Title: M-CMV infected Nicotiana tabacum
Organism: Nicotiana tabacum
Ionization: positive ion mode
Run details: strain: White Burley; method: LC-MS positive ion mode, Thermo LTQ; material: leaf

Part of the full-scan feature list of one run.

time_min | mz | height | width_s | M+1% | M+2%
3.02 | 464.2 | 1.6e4 | 2 | - | -
3.03 | 392.2 | 1.9e4 | 6 | - | -
3.03 | 604.8 | 1.4e4 | 2 | - | -
3.03 | 225.2 | 1.3e4 | 3 | - | -
3.03 | 437.4 | 1.2e4 | 3 | - | -
3.03 | 219.2 | 6.3e4 | 2 | - | -
3.03 | 414.0 | 3.1e4 | 2 | - | -
3.03 | 415.1 | 2.0e4 | 3 | 36 | -
3.03 | 559.4 | 2.0e4 | 2 | 50 | -
3.03 | 220.2 | 1.8e4 | 3 | - | -
3.03 | 314.2 | 1.2e4 | 4 | - | -
3.03 | 253.2 | 1.1e4 | 3 | - | -
3.03 | 483.3 | 1.1e4 | 2 | - | -
3.04 | 519.2 | 4.1e4 | 2 | 35 | -
3.04 | 142.1 | 3.6e4 | 2 | - | -
3.04 | 213.1 | 2.5e4 | 2 | - | -
3.04 | 443.5 | 1.7e4 | 3 | - | -
3.04 | 313.3 | 1.4e4 | 2 | - | -
3.04 | 295.5 | 1.4e4 | 3 | - | -
3.04 | 553.5 | 1.2e4 | 2 | - | -
3.04 | 384.3 | 1.1e4 | 6 | - | -
3.04 | 429.4 | 1.1e4 | 2 | - | -
3.04 | 307.4 | 1.6e4 | 2 | - | -
3.04 | 383.4 | 1.4e4 | 2 | - | -
3.04 | 131.1 | 1.2e4 | 14 | - | -
3.04 | 626.5 | 1.2e4 | 3 | 44 | -
3.04 | 606.1 | 1.2e4 | 3 | - | -
3.04 | 308.5 | 1.1e4 | 5 | - | -
3.05 | 209.2 | 5.7e4 | 2 | - | -
3.05 | 252.3 | 3.0e4 | 2 | - | -
3.05 | 496.5 | 2.4e4 | 3 | 51 | -
3.05 | 505.4 | 1.5e4 | 9 | - | -
3.05 | 80.2 | 1.4e4 | 9 | - | -
3.05 | 227.2 | 1.2e4 | 12 | - | -
3.05 | 316.3 | 1.1e4 | 3 | - | -
3.06 | 578.6 | 1.2e4 | 5 | - | -
3.07 | 666.7 | 2.2e4 | 1 | - | -
3.07 | 296.0 | 1.3e4 | 13 | - | -
3.07 | 667.4 | 1.2e4 | 4 | - | -
3.08 | 370.3 | 2.4e4 | 3 | - | -
3.08 | 256.2 | 2.2e4 | 3 | - | -
3.08 | 736.2 | 1.6e4 | 4 | 32 | -
3.08 | 243.1 | 1.5e4 | 2 | - | -
3.09 | 162.0 | 4.6e4 | 2 | - | -
3.09 | 445.4 | 2.4e4 | 3 | - | -
3.09 | 369.7 | 1.8e4 | 3 | - | -
3.10 | 85.0 | 2.2e4 | 26 | - | -
3.10 | 540.3 | 1.5e4 | 2 | - | -
3.10 | 158.1 | 1.4e4 | 8 | - | -
3.10 | 108.0 | 1.1e4 | 14 | - | -
3.10 | 267.8 | 5.5e4 | 2 | - | -
3.10 | 534.5 | 4.7e4 | 2 | 40 | -
3.10 | 282.2 | 1.2e4 | 3 | - | -
3.11 | 232.1 | 1.1e4 | 14 | - | -
3.13 | 266.2 | 2.6e4 | 3 | - | -
3.13 | 346.3 | 3.2e4 | 3 | - | -
3.13 | 347.3 | 2.0e4 | 3 | - | -
3.14 | 305.2 | 2.0e4 | 25 | - | -
3.14 | 418.4 | 1.4e4 | 3 | - | -
3.15 | 536.6 | 2.2e4 | 3 | - | -
3.15 | 610.3 | 1.1e4 | 7 | - | -
3.16 | 476.4 | 5.7e4 | 2 | 26 | -
3.16 | 559.4 | 5.0e4 | 2 | 27 | -
3.16 | 356.1 | 3.6e4 | 2 | 25 | -
3.16 | 323.3 | 1.7e4 | 2 | - | -
3.16 | 340.2 | 1.6e4 | 3 | - | -
3.16 | 361.3 | 1.4e4 | 2 | - | -
3.16 | 345.3 | 1.3e4 | 4 | - | -
3.16 | 267.2 | 1.2e4 | 3 | - | -
3.16 | 260.2 | 1.1e4 | 3 | - | -
3.17 | 437.3 | 3.9e4 | 3 | 40 | -
3.17 | 332.2 | 2.4e4 | 2 | 32 | -
3.17 | 316.3 | 1.8e4 | 4 | - | -
3.17 | 309.1 | 1.3e4 | 7 | - | -
3.17 | 390.4 | 1.1e4 | 4 | - | -
3.17 | 547.5 | 1.1e4 | 2 | - | -
3.18 | 371.3 | 1.7e4 | 3 | - | -
3.18 | 437.6 | 1.6e4 | 7 | - | -
3.18 | 318.3 | 1.6e4 | 2 | - | -
3.18 | 176.1 | 1.2e4 | 12 | - | -
3.19 | 313.3 | 2.3e4 | 2 | - | -
3.19 | 431.5 | 2.0e4 | 3 | - | -
3.19 | 215.1 | 1.8e4 | 4 | - | -
3.19 | 354.3 | 1.6e4 | 3 | - | -
3.19 | 445.1 | 1.4e4 | 4 | 31 | 25
3.19 | 336.3 | 1.3e4 | 2 | - | -
3.19 | 532.7 | 1.3e4 | 4 | - | -
3.19 | 523.5 | 1.2e4 | 3 | - | -
3.19 | 492.7 | 1.1e4 | 2 | - | -
3.19 | 554.1 | 5.7e4 | 1 | 35 | 9
3.19 | 299.2 | 1.8e4 | 3 | - | -
3.21 | 432.2 | 5.2e4 | 2 | - | -
3.21 | 688.3 | 4.2e4 | 2 | - | -
3.21 | 262.2 | 1.9e4 | 4 | - | -
3.21 | 511.6 | 1.8e4 | 4 | 46 | -
3.21 | 710.5 | 1.1e4 | 3 | - | -
3.21 | 448.5 | 1.4e4 | 3 | - | -
3.21 | 232.5 | 1.1e4 | 3 | - | -
3.21 | 156.2 | 1.1e4 | 10 | - | -
3.22 | 139.1 | 5.6e4 | 2 | - | -
3.22 | 454.4 | 3.6e4 | 3 | - | -
3.22 | 348.3 | 3.0e4 | 2 | - | -
3.22 | 726.5 | 2.7e4 | 2 | 35 | -
3.22 | 171.1 | 2.5e4 | 31 | - | -
3.22 | 347.4 | 2.1e4 | 4 | - | -
3.23 | 255.1 | 2.0e4 | 2 | - | -
3.23 | 516.7 | 1.9e4 | 5 | - | -
3.24 | 540.1 | 3.9e4 | 2 | - | -
3.24 | 545.4 | 1.7e4 | 1 | - | -
3.24 | 630.5 | 1.1e4 | 6 | - | -
3.24 | 685.7 | 5.3e4 | 4 | 35 | 15
3.24 | 298.2 | 1.4e4 | 3 | - | -
3.24 | 400.3 | 1.2e4 | 3 | - | -
3.25 | 346.3 | 1.6e4 | 5 | - | -
3.25 | 630.8 | 1.5e4 | 4 | - | -
3.25 | 423.3 | 1.2e4 | 8 | - | -
3.25 | 636.7 | 1.2e4 | 3 | 61 | -
3.26 | 295.3 | 3.4e4 | 3 | - | -
3.26 | 296.3 | 3.2e4 | 2 | - | -
3.26 | 434.3 | 1.3e4 | 4 | - | -
3.26 | 297.3 | 1.2e4 | 2 | - | -
3.26 | 807.6 | 1.2e4 | 2 | - | -
3.26 | 487.4 | 1.1e4 | 4 | - | -
3.26 | 271.1 | 5.4e4 | 2 | - | -
3.26 | 491.5 | 1.6e4 | 6 | - | -
3.26 | 492.4 | 1.4e4 | 2 | - | -
3.26 | 517.2 | 1.4e4 | 3 | - | -
3.26 | 293.3 | 1.2e4 | 4 | - | -
3.26 | 500.3 | 1.2e4 | 6 | - | -
3.27 | 231.2 | 1.2e4 | 8 | - | -
3.27 | 252.2 | 1.1e4 | 4 | - | -
3.27 | 493.4 | 1.1e4 | 2 | - | -
3.27 | 376.2 | 1.1e4 | 3 | - | -
3.27 | 439.4 | 1.1e4 | 4 | - | -
3.28 | 172.1 | 5.9e4 | 4 | - | -
3.28 | 520.4 | 4.1e4 | 2 | 33 | -
3.28 | 481.4 | 3.7e4 | 2 | 36 | 29
3.28 | 226.2 | 2.1e4 | 6 | - | -
3.28 | 316.3 | 1.4e4 | 3 | - | -
3.29 | 540.2 | 2.6e4 | 2 | - | -
3.29 | 541.2 | 1.6e4 | 2 | - | -
3.29 | 524.7 | 1.2e4 | 3 | - | -
3.29 | 389.3 | 1.2e4 | 2 | - | -
3.29 | 373.4 | 1.1e4 | 3 | - | -
3.29 | 268.1 | 4.8e4 | 3 | 23 | -
3.29 | 240.1 | 4.2e4 | 2 | - | -
3.29 | 241.2 | 3.5e4 | 2 | 24 | -
3.29 | 404.2 | 2.2e4 | 3 | 35 | -
3.29 | 273.2 | 2.0e4 | 3 | - | -
3.29 | 288.2 | 1.6e4 | 10 | - | -
3.29 | 262.2 | 1.4e4 | 3 | - | -
3.29 | 341.2 | 1.3e4 | 3 | - | -
3.29 | 461.6 | 1.2e4 | 3 | - | -
3.29 | 409.4 | 1.1e4 | 2 | - | -
3.30 | 644.2 | 3.5e4 | 2 | - | -
3.30 | 462.5 | 2.6e4 | 3 | - | -
3.30 | 463.5 | 2.2e4 | 2 | - | -
3.30 | 215.1 | 1.4e4 | 4 | - | -
3.30 | 489.6 | 1.3e4 | 3 | - | -
3.31 | 649.5 | 1.9e4 | 2 | 39 | -
3.31 | 535.7 | 1.1e4 | 7 | - | -
3.31 | 590.5 | 1.1e4 | 3 | - | -
3.31 | 425.4 | 1.1e4 | 4 | - | -
3.32 | 374.2 | 3.7e4 | 2 | 28 | -
3.32 | 225.2 | 2.5e4 | 2 | - | -
3.32 | 247.2 | 1.1e4 | 2 | - | -
3.33 | 338.0 | 2.9e4 | 2 | 29 | -
3.33 | 406.3 | 1.4e4 | 2 | - | -
3.33 | 530.5 | 1.4e4 | 5 | 45 | -
3.33 | 408.4 | 1.1e4 | 3 | - | -
3.34 | 343.3 | 5.6e4 | 2 | 35 | -
3.34 | 320.5 | 1.9e4 | 4 | - | -
3.34 | 685.7 | 1.8e4 | 5 | - | -
3.34 | 294.3 | 1.5e4 | 4 | - | -
3.34 | 352.3 | 1.3e4 | 2 | - | -
3.34 | 365.3 | 1.1e4 | 7 | - | -
3.34 | 307.3 | 6.1e4 | 2 | 24 | -
3.34 | 364.4 | 2.5e4 | 2 | - | -
3.34 | 222.2 | 1.4e4 | 4 | - | -
3.34 | 555.5 | 1.3e4 | 2 | - | -
3.34 | 337.3 | 1.3e4 | 5 | - | -
3.34 | 617.3 | 1.1e4 | 3 | 45 | -
3.35 | 239.2 | 5.6e4 | 2 | - | -
3.35 | 703.5 | 4.8e4 | 1 | - | -
3.35 | 726.5 | 4.2e4 | 2 | 24 | 15
3.35 | 688.3 | 3.6e4 | 3 | 36 | 28
3.35 | 315.3 | 1.6e4 | 2 | - | -
3.35 | 491.6 | 1.4e4 | 4 | - | -
3.35 | 837.7 | 1.4e4 | 3 | 83 | -
3.35 | 525.0 | 1.3e4 | 3 | - | -
3.36 | 430.5 | 1.1e4 | 2 | - | -
3.37 | 686.7 | 1.2e4 | 5 | - | -
3.37 | 647.5 | 1.1e4 | 2 | - | -
3.38 | 427.4 | 1.1e4 | 5 | - | -
3.38 | 642.2 | 1.1e4 | 3 | - | -
3.38 | 520.2 | 1.1e4 | 2 | - | -
3.38 | 564.5 | 2.3e4 | 1 | 50 | -
3.38 | 129.1 | 2.1e4 | 21 | - | -
3.38 | 268.2 | 2.1e4 | 3 | - | -
3.39 | 343.3 | 3.1e4 | 2 | - | -
